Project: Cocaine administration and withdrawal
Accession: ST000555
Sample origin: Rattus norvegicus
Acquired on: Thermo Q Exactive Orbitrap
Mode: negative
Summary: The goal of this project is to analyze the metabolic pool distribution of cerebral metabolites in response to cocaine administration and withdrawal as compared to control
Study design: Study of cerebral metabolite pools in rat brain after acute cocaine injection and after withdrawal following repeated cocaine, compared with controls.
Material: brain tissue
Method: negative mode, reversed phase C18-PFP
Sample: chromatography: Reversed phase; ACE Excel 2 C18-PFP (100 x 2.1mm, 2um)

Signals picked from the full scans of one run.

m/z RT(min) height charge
630.6 5.27 1.0e4 -
892.2 5.27 9.4e3 -
411.5 5.27 7.8e3 -
809.6 5.27 7.7e3 -
919.7 5.27 6.5e3 -
488.4 5.27 6.1e3 -
444.3 5.27 5.7e3 -
373.0 5.27 3.5e4 1
309.3 5.27 1.8e4 -
904.3 5.27 1.8e4 1
371.4 5.27 1.2e4 -
824.3 5.27 1.1e4 -
644.2 5.27 8.5e3 -
957.8 5.27 8.0e3 -
718.7 5.27 8.0e3 -
826.9 5.27 7.9e3 -
537.4 5.27 7.0e3 -
773.9 5.27 7.0e3 -
866.3 5.27 6.9e3 -
379.3 5.27 6.3e3 -
703.4 5.27 6.3e3 -
952.4 5.27 6.1e3 -
847.5 5.27 5.9e3 -
786.4 5.27 5.7e3 -
287.3 5.28 3.7e4 1
902.3 5.28 3.3e4 -
645.5 5.28 2.5e4 -
383.1 5.28 2.1e4 -
478.7 5.28 1.9e4 -
928.5 5.28 1.8e4 -
121.0 5.28 1.2e4 -
913.2 5.28 1.0e4 -
448.5 5.28 1.0e4 -
606.6 5.28 8.6e3 -
931.7 5.28 7.8e3 -
954.3 5.28 7.7e3 -
611.6 5.28 7.6e3 -
845.7 5.28 7.5e3 -
850.4 5.28 7.0e3 -
523.3 5.28 6.5e3 -
